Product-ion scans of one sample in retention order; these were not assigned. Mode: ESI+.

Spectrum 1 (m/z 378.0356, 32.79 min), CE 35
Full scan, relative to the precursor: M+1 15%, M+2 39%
311.0871	13%
310.0106	100%
309.1726	19%
308.0044	13%

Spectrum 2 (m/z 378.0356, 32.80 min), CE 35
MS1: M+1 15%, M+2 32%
311.0177	11%
310.0223	100%
309.1619	20%
307.9857	15%

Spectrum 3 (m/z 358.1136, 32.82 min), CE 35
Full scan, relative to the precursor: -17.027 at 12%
340.7332	20%
339.7330	5%
315.1896	2%
208.1924	3%
207.0946	100%

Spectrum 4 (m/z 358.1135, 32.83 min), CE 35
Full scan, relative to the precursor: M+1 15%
340.7208	18%
339.7736	5%
315.2222	1%
208.1121	2%
207.1006	100%

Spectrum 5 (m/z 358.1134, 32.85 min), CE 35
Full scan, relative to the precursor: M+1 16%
340.7673	19%
339.9471	4%
339.0751	2%
208.2528	3%
207.1302	100%

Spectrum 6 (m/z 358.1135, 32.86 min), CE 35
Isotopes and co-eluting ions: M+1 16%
340.7414	20%
339.7608	3%
338.8401	1%
208.1905	3%
207.0951	100%

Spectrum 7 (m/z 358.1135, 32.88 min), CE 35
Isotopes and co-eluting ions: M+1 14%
340.7637	20%
339.8216	4%
208.1162	3%
207.0954	100%

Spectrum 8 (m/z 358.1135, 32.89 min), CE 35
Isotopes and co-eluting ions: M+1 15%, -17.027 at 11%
339.3421	2%
208.0874	3%
207.1128	100%

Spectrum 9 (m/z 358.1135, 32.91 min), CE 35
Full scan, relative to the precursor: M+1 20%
340.6596	22%
339.7095	2%
338.9861	1%
208.1693	3%
207.0640	100%

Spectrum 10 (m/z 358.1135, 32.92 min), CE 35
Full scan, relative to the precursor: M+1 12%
340.6839	23%
339.7706	3%
338.9625	1%
208.0584	3%
207.0985	100%

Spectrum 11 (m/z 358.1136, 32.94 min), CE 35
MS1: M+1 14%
340.7581	18%
339.9897	4%
339.3711	2%
208.2340	2%
207.1392	100%

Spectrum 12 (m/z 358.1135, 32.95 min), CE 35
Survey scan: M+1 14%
340.6814	22%
339.6927	3%
208.1028	2%
207.0623	100%

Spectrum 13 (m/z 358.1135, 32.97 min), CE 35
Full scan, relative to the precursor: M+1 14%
341.0570	11%
340.2966	14%
338.9902	1%
208.1730	3%
207.1223	100%

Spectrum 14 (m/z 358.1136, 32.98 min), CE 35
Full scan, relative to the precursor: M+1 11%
340.6934	20%
339.7032	4%
208.1133	3%
207.0970	100%

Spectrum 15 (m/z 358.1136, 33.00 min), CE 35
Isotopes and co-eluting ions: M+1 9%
340.6653	22%
208.1507	2%
207.1138	100%

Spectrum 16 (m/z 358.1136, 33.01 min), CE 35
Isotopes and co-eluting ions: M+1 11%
340.6810	22%
339.6627	3%
208.1732	3%
207.1158	100%

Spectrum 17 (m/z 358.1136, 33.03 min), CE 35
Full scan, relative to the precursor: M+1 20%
340.8415	17%
340.1206	7%
339.0732	2%
208.1662	3%
207.0797	100%

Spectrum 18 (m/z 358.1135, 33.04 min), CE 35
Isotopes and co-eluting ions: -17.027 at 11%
338.9333	1%
208.2107	2%
207.1147	100%

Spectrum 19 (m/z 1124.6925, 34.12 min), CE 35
1107.6796	7%
1106.6718	17%
1105.6943	22%
1095.6952	3%
1067.6213	20%
1066.6635	63%
1065.6029	100%
1037.6204	3%
995.4652	3%
994.5809	7%

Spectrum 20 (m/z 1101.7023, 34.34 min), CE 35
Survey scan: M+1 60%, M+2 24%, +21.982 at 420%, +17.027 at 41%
1084.6637	12%
1083.6119	20%
1043.4342	34%
892.5295	13%
666.2576	19%
665.2861	100%
647.2717	16%
607.2783	9%
486.3493	9%
485.2802	12%

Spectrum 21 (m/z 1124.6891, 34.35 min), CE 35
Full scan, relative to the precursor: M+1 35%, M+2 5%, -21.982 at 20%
1107.7711	5%
1106.6324	15%
1105.5992	21%
1096.6936	3%
1095.6779	4%
1067.6370	22%
1066.6481	62%
1065.6259	100%
995.5905	4%
994.5978	7%

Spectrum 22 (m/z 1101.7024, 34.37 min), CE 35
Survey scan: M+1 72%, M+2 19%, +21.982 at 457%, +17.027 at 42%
1084.5914	13%
1083.5503	22%
1043.4236	29%
892.3251	14%
666.2995	23%
665.2316	100%
647.2205	21%
607.2731	9%
486.2275	12%
485.2517	12%

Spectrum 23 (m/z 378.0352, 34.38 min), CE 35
310.9971	10%
310.0038	100%
309.1735	23%
308.0008	9%

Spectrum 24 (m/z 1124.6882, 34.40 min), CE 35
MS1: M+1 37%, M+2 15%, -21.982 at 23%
1107.6803	5%
1106.6819	12%
1105.6912	25%
1095.6575	3%
1067.6381	19%
1066.6592	59%
1065.6324	100%
1037.6136	4%
995.5754	5%
994.5297	6%

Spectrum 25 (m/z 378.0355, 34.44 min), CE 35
310.9933	13%
310.0226	100%
309.1553	19%
307.9903	12%

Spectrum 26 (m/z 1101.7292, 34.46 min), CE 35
1084.7021	12%
1083.4879	27%
1043.4365	40%
892.4152	13%
666.2377	23%
665.2367	100%
647.3122	19%
607.3584	11%
486.3239	8%
485.2588	15%

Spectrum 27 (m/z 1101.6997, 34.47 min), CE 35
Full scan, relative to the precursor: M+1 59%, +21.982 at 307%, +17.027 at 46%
1084.6056	13%
1083.4788	27%
1044.4716	12%
1043.4198	38%
892.4543	15%
666.3463	33%
665.2824	100%
647.1978	21%
486.2727	13%
485.2429	14%

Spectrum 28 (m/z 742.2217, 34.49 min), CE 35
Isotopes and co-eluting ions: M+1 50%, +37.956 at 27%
692.3748	50%
558.6940	63%
557.9368	22%
544.6718	25%
543.8663	18%
530.8648	56%
516.7582	51%
390.8895	16%
383.1485	100%
331.1615	74%

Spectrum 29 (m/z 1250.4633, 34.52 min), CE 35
1233.5522	65%
1232.0912	65%
1231.4202	35%
1229.6456	63%
1218.1562	53%
1217.2340	33%
1212.9150	100%
1203.1359	32%
810.7343	33%
383.0365	33%

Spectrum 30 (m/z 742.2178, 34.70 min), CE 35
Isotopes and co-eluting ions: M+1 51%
692.4086	32%
558.5099	43%
557.5786	7%
556.6989	9%
530.7239	83%
530.0361	19%
516.8274	12%
391.0816	7%
383.1865	100%
331.1600	58%

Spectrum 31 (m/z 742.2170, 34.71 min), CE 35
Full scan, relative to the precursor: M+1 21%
692.7128	14%
692.0850	28%
558.4039	47%
544.5498	11%
530.7378	95%
530.0625	20%
516.8300	13%
391.0562	9%
383.1302	100%
331.0581	54%

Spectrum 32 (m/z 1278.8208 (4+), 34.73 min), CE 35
1306.9202	94%
1260.2933	86%
1258.2666	100%
1248.1191	67%
1246.3313	74%
1224.2457	99%
1141.6692	65%
1115.6080	68%
1102.0643	88%
1048.9575	73%

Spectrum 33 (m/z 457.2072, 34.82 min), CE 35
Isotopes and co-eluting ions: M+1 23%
438.9109	100%
421.1017	23%
420.3213	3%
402.9599	3%
395.2913	2%
209.0313	23%
191.2324	38%
151.1581	1%

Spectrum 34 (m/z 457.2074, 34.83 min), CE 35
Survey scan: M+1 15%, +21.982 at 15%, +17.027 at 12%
438.8655	100%
421.1158	23%
420.5085	3%
403.0309	3%
395.0460	4%
209.1370	27%
191.1865	41%
173.2197	1%

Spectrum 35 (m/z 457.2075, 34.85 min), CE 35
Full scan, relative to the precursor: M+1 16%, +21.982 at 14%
440.0242	1%
438.8694	100%
437.4034	1%
420.9282	24%
403.1745	2%
394.9677	2%
377.1544	1%
209.0298	35%
191.1412	43%
151.1364	1%

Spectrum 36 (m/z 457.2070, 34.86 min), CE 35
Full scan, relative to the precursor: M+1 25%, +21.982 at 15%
438.9757	100%
438.3421	13%
420.9441	25%
403.1165	3%
394.9384	3%
377.0057	2%
209.0787	44%
191.0925	53%
151.1688	2%
149.1519	2%

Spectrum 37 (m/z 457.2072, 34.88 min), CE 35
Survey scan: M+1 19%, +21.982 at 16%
440.0129	1%
438.9316	100%
421.0294	21%
403.0916	3%
395.0284	4%
377.1318	2%
318.9390	1%
295.1763	1%
209.1104	51%
191.2033	45%

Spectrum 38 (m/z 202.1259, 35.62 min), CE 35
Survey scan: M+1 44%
186.1696	1%
175.0890	2%
174.1574	13%
160.0207	2%
159.1015	1%
134.1520	14%
121.1412	100%
119.0993	10%
110.1409	10%

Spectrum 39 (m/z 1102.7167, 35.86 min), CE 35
1084.5452	15%
1083.6532	22%
1044.4890	19%
1043.4805	27%
892.3740	14%
666.2993	42%
665.2391	100%
647.2510	20%
486.1755	11%
485.2600	15%

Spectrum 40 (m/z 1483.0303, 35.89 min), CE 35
1453.8693	45%
1450.0129	37%
1429.0789	86%
1426.3657	56%
1386.1643	44%
1367.0616	38%
1334.3566	61%
1320.0295	48%
1252.5269	48%
1082.3082	100%

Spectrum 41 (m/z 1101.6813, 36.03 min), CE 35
1084.6599	10%
1083.5524	23%
1043.4381	39%
892.1666	13%
666.2354	32%
665.2820	100%
647.2068	24%
607.3591	10%
486.2547	13%
485.2805	15%

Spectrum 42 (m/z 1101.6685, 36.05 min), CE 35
1084.6244	11%
1083.5476	25%
1043.3651	36%
892.4474	11%
666.3189	22%
665.2513	100%
647.3553	23%
607.4191	10%
486.1956	12%
485.2620	13%

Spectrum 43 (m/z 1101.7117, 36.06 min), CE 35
1084.7034	11%
1083.6819	26%
1043.3755	40%
892.3976	13%
666.3391	28%
665.1992	100%
647.3311	27%
607.2247	15%
486.2469	10%
485.3553	19%

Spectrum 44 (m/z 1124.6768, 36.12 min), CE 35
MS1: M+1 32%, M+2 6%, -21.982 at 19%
1107.6377	6%
1106.6254	14%
1105.6340	25%
1096.6292	3%
1067.6028	18%
1066.6591	63%
1065.6019	100%
1037.6431	3%
995.6125	4%
994.5735	9%

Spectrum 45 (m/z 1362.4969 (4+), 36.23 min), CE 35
1621.9041	36%
1620.7863	95%
1619.7764	100%
1342.6782	26%
1331.6334	27%
1326.5576	56%
1325.1604	38%
1102.5177	72%
1101.5142	70%
810.7082	28%

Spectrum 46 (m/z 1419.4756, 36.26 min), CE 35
1399.4984	49%
1394.1722	39%
1385.7483	44%
1382.2532	60%
1381.2755	67%
1379.3182	66%
1372.6819	40%
1362.1559	62%
1255.4385	100%
1254.3059	69%

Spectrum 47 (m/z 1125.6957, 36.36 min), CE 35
1107.6835	6%
1106.6311	16%
1105.6764	24%
1095.5959	4%
1068.7146	5%
1067.6028	22%
1066.6589	59%
1065.6180	100%
1037.7124	4%
994.6006	7%

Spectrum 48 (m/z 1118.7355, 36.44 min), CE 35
1101.5682	72%
1100.8711	88%
1099.3865	68%
1098.2518	71%
957.4622	40%
955.3733	46%
954.3588	91%
810.6290	100%
807.3993	42%
609.4259	41%

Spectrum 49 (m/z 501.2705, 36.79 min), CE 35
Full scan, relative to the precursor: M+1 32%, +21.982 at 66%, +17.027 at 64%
484.1991	1%
483.1520	27%
482.4771	2%
471.1977	1%
339.1325	65%
321.2630	100%
265.2595	1%

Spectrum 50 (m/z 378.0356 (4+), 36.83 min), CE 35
331.1762	1%
311.0062	12%
309.9780	100%
309.1868	20%
308.0473	13%
229.0594	3%
171.1929	3%

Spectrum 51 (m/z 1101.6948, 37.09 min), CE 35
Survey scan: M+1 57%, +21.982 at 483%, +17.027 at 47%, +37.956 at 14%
1084.6956	11%
1083.5093	24%
1044.5367	10%
1043.4502	32%
892.3450	11%
666.2926	20%
665.2866	100%
647.2800	22%
607.2366	8%
485.2987	10%

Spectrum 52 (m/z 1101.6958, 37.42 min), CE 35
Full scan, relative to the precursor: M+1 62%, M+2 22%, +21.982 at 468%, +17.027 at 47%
1084.6858	13%
1083.5309	25%
1043.3876	35%
892.3750	14%
666.2577	22%
665.2319	100%
647.3183	18%
607.3217	10%
486.2675	10%
485.3071	14%

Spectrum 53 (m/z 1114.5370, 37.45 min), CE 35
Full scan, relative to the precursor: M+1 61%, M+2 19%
967.3250	15%
953.4349	36%
952.3020	100%
935.3811	6%
934.3593	9%
916.3104	10%
877.4169	6%
806.3409	26%
805.3384	64%
787.3547	8%

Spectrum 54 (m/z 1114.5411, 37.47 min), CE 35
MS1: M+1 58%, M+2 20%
968.2795	6%
967.2567	11%
953.4045	36%
952.3174	100%
935.4996	5%
934.3768	10%
916.3281	10%
806.4865	25%
805.3738	57%
787.3281	8%

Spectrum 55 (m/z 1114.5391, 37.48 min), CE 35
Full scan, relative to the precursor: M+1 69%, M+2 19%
967.3165	11%
953.4475	37%
952.3339	100%
935.3392	5%
934.3191	9%
916.3627	9%
806.3441	23%
805.3581	57%
788.3656	5%
787.4022	11%

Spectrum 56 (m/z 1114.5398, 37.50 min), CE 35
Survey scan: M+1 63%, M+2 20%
967.3826	14%
953.3651	36%
952.3634	100%
934.3346	9%
916.3527	9%
806.2982	22%
805.4067	54%
788.5230	6%
787.3843	11%
769.4367	6%

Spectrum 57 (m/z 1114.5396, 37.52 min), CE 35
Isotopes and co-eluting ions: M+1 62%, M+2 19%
968.3350	7%
967.2963	13%
953.4260	40%
952.3093	100%
935.4154	6%
934.3188	10%
916.2719	9%
806.4755	22%
805.3766	56%
787.3132	13%

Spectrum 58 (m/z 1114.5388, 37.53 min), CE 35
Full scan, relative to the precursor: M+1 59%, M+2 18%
967.3164	12%
953.3560	39%
952.3987	100%
934.3147	12%
916.3361	10%
806.4248	22%
805.3531	54%
788.4991	6%
787.3894	14%
769.4487	7%

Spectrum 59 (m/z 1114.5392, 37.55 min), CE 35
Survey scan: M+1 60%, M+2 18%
967.3566	13%
953.3175	36%
952.3346	100%
934.3494	11%
916.2821	8%
806.4336	24%
805.3367	46%
788.4956	7%
787.3625	15%
769.4070	7%

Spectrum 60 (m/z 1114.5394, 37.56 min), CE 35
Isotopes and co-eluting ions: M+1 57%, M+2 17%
967.3103	14%
953.3121	45%
952.2704	100%
934.3022	9%
916.3140	9%
823.3419	7%
806.3103	22%
805.3232	53%
787.3386	17%
769.3065	7%

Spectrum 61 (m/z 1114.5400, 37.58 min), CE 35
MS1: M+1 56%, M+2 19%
967.2301	11%
953.3611	39%
952.3038	100%
934.4034	10%
916.3411	8%
806.4800	20%
805.3326	43%
788.3748	8%
787.3545	15%
769.3446	8%

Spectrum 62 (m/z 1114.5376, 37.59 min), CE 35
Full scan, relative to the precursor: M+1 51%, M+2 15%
967.2523	11%
953.3251	34%
952.3337	100%
934.2963	10%
916.4054	8%
823.2467	6%
806.4305	20%
805.3334	41%
787.3682	16%
769.4332	9%

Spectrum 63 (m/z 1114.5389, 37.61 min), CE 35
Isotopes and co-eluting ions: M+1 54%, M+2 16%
967.3516	11%
953.4155	39%
952.3456	100%
934.3344	12%
916.3405	9%
806.4526	20%
805.3474	47%
788.3203	8%
787.3381	19%
769.4385	10%

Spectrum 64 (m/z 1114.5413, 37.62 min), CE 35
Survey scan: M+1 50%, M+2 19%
967.3281	9%
953.3079	36%
952.3744	100%
934.3013	13%
916.3967	8%
806.4550	19%
805.3529	46%
788.3957	9%
787.3817	19%
769.3793	11%

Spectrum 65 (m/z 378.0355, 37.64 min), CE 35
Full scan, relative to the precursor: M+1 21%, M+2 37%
311.0686	14%
310.0173	100%
309.1769	23%
307.9606	7%

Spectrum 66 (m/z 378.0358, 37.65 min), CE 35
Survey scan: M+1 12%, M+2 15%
311.0024	11%
310.0118	100%
309.1392	20%
308.0166	7%

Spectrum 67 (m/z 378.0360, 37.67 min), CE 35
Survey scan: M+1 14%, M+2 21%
311.0776	12%
310.0170	100%
309.2137	25%
308.0034	7%

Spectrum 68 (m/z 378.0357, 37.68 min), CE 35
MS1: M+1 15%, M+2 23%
311.0189	12%
310.0091	100%
309.1931	21%
307.9941	19%

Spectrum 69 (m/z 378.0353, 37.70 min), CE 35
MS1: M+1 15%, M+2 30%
311.0016	12%
310.0286	100%
309.1736	20%
307.9858	7%

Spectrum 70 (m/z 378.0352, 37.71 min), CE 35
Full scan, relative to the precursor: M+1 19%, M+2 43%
310.8947	11%
309.9408	100%
308.9897	13%
307.9814	7%

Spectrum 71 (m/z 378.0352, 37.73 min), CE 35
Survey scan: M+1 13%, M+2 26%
311.0755	11%
310.0008	100%
309.2007	21%
307.9511	9%

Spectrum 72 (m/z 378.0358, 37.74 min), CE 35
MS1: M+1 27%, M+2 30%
311.0953	11%
310.0211	100%
309.1340	21%
308.0345	6%

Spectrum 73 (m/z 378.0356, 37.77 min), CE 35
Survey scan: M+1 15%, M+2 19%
311.1032	12%
310.0187	100%
309.2073	20%
307.9520	6%

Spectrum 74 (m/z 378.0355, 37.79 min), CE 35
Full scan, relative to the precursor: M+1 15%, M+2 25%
311.0791	12%
310.0050	100%
309.1803	20%
308.0624	8%

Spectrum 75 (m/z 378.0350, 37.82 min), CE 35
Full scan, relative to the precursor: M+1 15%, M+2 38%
310.9640	12%
310.0045	100%
309.1834	23%
307.9871	7%

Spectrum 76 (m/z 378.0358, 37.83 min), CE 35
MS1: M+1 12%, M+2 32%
310.9968	13%
310.0115	100%
309.2003	22%
308.0879	9%

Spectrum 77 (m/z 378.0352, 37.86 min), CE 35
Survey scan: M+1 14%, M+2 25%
311.0113	11%
310.0225	100%
309.1697	20%
308.0173	13%

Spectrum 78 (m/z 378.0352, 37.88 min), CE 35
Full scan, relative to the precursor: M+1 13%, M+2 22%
310.9854	12%
309.9967	100%
309.2161	24%
308.0273	13%

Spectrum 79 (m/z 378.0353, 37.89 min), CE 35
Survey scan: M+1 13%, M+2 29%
311.0720	11%
309.9990	100%
309.1891	24%
307.9785	13%

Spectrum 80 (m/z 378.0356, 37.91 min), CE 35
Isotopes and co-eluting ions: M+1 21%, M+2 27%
311.0735	12%
309.9882	100%
309.2402	25%
308.0265	10%

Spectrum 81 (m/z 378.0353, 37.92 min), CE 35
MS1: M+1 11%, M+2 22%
310.9659	12%
309.9952	100%
309.1817	23%
307.9503	9%

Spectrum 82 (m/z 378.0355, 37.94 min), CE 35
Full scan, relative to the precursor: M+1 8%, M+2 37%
310.9926	13%
309.9459	100%
309.1036	23%
307.9786	9%

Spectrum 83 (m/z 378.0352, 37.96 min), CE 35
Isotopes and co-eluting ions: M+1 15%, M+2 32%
311.0884	12%
309.9998	100%
309.2145	24%
308.0026	7%

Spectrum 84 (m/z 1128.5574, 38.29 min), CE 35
1108.6298	11%
1068.6404	38%
1067.8064	8%
999.2583	7%
981.2869	15%
967.3413	40%
966.3015	100%
820.4830	20%
819.4209	50%
787.3629	13%

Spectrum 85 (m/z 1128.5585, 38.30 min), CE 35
1069.7277	7%
1068.6023	32%
1067.5897	11%
981.3466	17%
967.3475	40%
966.3217	100%
948.4025	7%
820.4976	24%
819.3579	59%
787.3918	12%

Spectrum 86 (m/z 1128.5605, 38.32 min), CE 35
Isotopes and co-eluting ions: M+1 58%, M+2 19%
1108.6809	7%
1068.6548	24%
1067.6639	24%
981.3179	16%
967.3441	40%
966.3351	100%
916.3378	7%
820.4568	27%
819.3541	65%
787.3937	9%

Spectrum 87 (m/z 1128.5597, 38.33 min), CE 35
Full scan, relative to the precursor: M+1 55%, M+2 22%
1108.6442	7%
1068.6318	22%
1067.7084	15%
981.2926	13%
967.4497	37%
966.3251	100%
916.2878	7%
820.5485	25%
819.4167	61%
787.3042	9%

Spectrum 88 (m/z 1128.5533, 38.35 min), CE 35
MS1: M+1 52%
1068.5905	25%
1067.5930	24%
981.3829	14%
967.3596	44%
966.3270	100%
948.3645	7%
916.3744	10%
820.3735	26%
819.3827	69%
787.4202	9%

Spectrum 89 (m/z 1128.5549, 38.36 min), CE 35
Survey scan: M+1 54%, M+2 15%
1108.6730	6%
1068.6663	20%
982.4647	7%
981.3590	18%
967.3481	41%
966.3235	100%
916.3171	7%
820.4261	29%
819.4574	57%
787.3131	7%

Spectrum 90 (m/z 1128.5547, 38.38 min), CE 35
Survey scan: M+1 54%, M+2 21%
1068.5917	21%
1067.7006	12%
982.4058	9%
981.3318	17%
967.4011	44%
966.3804	100%
965.7731	10%
820.3982	27%
819.3842	65%
787.3611	8%

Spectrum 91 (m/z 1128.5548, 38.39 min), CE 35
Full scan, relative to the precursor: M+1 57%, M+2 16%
1107.5985	7%
1068.6118	20%
1067.5818	26%
982.4255	7%
981.4220	18%
967.4539	38%
966.3413	100%
916.3354	8%
820.5052	27%
819.3510	74%

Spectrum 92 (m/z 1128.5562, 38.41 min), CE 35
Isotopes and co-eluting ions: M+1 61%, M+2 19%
1068.6024	20%
1067.6804	20%
982.4613	6%
981.3265	15%
967.4417	38%
966.3070	100%
916.2271	8%
820.4368	28%
819.4133	67%
787.2605	6%

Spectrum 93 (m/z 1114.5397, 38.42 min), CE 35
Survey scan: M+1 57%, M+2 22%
967.3251	7%
953.4325	39%
952.3077	100%
934.3893	7%
916.3488	8%
823.2866	7%
806.4629	16%
805.3540	40%
788.4642	7%
787.3736	9%

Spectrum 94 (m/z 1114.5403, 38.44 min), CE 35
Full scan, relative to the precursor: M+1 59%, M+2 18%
967.3898	7%
953.3435	40%
952.3922	100%
934.3180	8%
916.3912	8%
823.3090	6%
806.3520	17%
805.3370	46%
788.3784	6%
787.3008	11%

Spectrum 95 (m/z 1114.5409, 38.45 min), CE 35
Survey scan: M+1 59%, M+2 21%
967.3718	9%
953.3340	40%
952.3097	100%
934.3187	10%
916.3646	7%
823.3564	7%
806.4155	19%
805.3156	45%
787.3591	10%
769.3817	5%

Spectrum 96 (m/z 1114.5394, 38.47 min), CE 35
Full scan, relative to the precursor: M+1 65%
967.3167	8%
953.4277	40%
952.3610	100%
934.2762	9%
916.4728	7%
877.3700	5%
823.3082	5%
806.4450	19%
805.3519	50%
787.3273	9%

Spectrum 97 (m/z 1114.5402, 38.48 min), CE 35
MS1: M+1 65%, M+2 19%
967.3370	8%
953.3867	39%
952.3291	100%
934.3129	8%
916.3479	7%
823.3901	6%
806.4510	20%
805.3961	43%
787.3273	7%
769.5276	5%

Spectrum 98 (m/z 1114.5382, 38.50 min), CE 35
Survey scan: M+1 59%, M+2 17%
967.3040	7%
953.4155	36%
952.3455	100%
935.3777	4%
934.2755	8%
916.2328	7%
823.3799	6%
806.4878	19%
805.3289	47%
787.3652	9%

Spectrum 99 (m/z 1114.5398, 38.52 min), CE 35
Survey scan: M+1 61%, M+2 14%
967.3613	10%
953.3329	42%
952.2476	100%
934.3099	9%
916.2910	8%
877.3517	4%
823.3297	5%
806.3289	19%
805.3759	47%
787.3820	10%

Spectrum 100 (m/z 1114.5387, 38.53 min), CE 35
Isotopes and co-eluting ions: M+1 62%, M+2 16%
968.3195	4%
967.2615	10%
953.4165	40%
952.3202	100%
934.3307	9%
877.2546	5%
823.2324	6%
806.3386	21%
805.3486	49%
787.3239	9%

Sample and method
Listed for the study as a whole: Arabidopsis thaliana, blank sample
Acquired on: LTQ-FT (Thermo Fisher Scientific)
Run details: organism: Arabidopsis thaliana; genotype: wild-type; ecotype: Col-0; tissue: leaf
Dataset: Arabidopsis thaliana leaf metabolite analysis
